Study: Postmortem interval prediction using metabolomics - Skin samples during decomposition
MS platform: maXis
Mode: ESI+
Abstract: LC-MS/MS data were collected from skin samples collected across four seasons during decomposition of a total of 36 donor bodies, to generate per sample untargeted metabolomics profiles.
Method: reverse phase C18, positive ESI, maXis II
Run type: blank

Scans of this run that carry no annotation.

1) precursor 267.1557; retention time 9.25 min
267.1549	1.00
251.1970	0.17
189.0877	0.14
242.2473	0.13
212.9743	0.12

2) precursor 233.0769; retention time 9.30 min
233.0776	1.00
231.1344	0.11
159.0879	0.09
209.0337	0.08
224.7482	0.05

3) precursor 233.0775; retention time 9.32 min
233.0777	1.00
83.8322	0.12

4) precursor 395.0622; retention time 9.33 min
337.1025	1.00
377.3133	0.27
127.1592	0.23
338.0896	0.23
247.2441	0.22
261.1569	0.17
133.0976	0.16
227.2039	0.14
339.1083	0.12
393.1878	0.12
393.2923	0.12
275.2712	0.09
377.2647	0.09
299.2987	0.08

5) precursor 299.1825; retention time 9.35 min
299.1809	1.00
233.0805	0.16
253.1707	0.16
253.1198	0.12
254.2041	0.08

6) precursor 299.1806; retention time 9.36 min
299.1787	1.00
117.1120	0.18
297.2730	0.16
297.1497	0.13
281.1958	0.12

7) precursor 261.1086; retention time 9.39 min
261.1091	1.00
260.1200	0.11
260.9969	0.09
260.9417	0.07
261.2761	0.05

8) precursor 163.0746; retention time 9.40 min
163.0709	1.00
105.0379	0.63
136.0458	0.25
105.0184	0.22

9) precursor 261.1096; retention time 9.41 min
261.1115	1.00
146.0782	0.06

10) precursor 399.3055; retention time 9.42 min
399.2995	1.00
358.7221	0.15
397.2867	0.14
98.8858	0.13
163.0767	0.12
337.0980	0.11
397.3363	0.10
394.1782	0.09
190.8956	0.09

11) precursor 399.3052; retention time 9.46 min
399.3082	1.00
337.1103	0.20
132.9768	0.16
233.0908	0.13
80.8877	0.11
132.0930	0.11
302.3067	0.11
397.2610	0.11
342.2410	0.09
397.2919	0.08

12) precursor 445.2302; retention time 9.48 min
443.3325	1.00
418.4807	0.70
443.2942	0.63
132.0982	0.49
333.0791	0.47
191.1697	0.44
275.0999	0.43
179.0593	0.42
289.1380	0.42
443.4273	0.39
401.9803	0.35
82.9880	0.34
343.1617	0.30
177.0320	0.29

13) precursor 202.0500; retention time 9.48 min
202.0514	1.00
83.0525	0.15
127.0723	0.15
87.0339	0.12

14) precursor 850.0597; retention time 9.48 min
808.0046	1.00
807.9619	0.36
299.0605	0.27
338.1077	0.23
337.0904	0.23
795.5574	0.23
809.0403	0.23
847.7248	0.22
366.1274	0.21
181.0943	0.20
191.0027	0.19
109.0802	0.19
400.2777	0.19
337.9249	0.17

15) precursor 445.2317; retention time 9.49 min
445.2293	1.00
443.3254	0.42
443.3625	0.14
217.0528	0.14
325.0440	0.13
443.2450	0.13
179.0242	0.13
316.1120	0.13
261.0406	0.12
86.0968	0.12
179.0618	0.11
429.0366	0.10
315.0942	0.08
279.0451	0.07

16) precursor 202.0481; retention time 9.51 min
202.0430	1.00
201.0834	0.22
202.1342	0.09
202.2231	0.04

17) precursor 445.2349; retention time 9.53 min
443.3410	1.00
287.1136	0.34
427.3086	0.25
334.1215	0.24
82.9900	0.24
132.1015	0.24
315.0958	0.23
357.1969	0.23
177.0247	0.23
204.8782	0.21
390.1749	0.21
179.0774	0.18
389.1841	0.18
371.1297	0.16

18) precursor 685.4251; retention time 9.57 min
685.4343	1.00
366.1405	0.13
538.4858	0.10
647.3097	0.09
117.0913	0.09
339.1026	0.09
683.5844	0.09
625.3623	0.07
665.4196	0.07
365.1282	0.07
570.3147	0.07
608.2151	0.07
366.1032	0.06
641.8195	0.06

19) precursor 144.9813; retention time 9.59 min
144.9806	1.00
121.9670	0.29
104.0714	0.14
122.9710	0.12
123.9678	0.10
121.9418	0.09
103.9488	0.07

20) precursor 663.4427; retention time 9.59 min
439.1946	1.00
663.4522	0.61
495.2653	0.53
551.3203	0.34
327.0713	0.29
552.3430	0.29
383.1353	0.28
328.0959	0.23
607.4045	0.22
608.4290	0.18
311.2649	0.17
307.1132	0.17
251.0392	0.16
436.3925	0.16

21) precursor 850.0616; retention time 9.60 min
808.0080	1.00
337.1066	0.24
117.0942	0.21
319.9336	0.17
648.4640	0.14
807.1328	0.14
509.3926	0.13
167.1463	0.13
365.1646	0.13
632.5046	0.12
492.9963	0.12
359.0085	0.12
429.0918	0.11
239.1456	0.11

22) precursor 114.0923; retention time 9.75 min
114.0897	1.00
93.9514	0.26

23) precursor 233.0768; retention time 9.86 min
233.0776	1.00
149.0826	0.11
230.2181	0.07

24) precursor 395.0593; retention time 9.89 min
337.1078	1.00
337.0614	0.43
338.1037	0.31
177.1288	0.17
227.1778	0.17
195.1219	0.16
137.8669	0.16
338.0734	0.15
295.1568	0.15
297.2468	0.13
337.0198	0.11
367.2122	0.11
393.2178	0.11
339.1101	0.10

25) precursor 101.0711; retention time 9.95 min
101.0692	1.00
90.9497	0.10

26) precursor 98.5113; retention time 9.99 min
87.0013	1.00
88.0041	0.56

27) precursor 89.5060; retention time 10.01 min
87.0038	1.00
77.9982	0.16
81.9188	0.13
87.9994	0.07
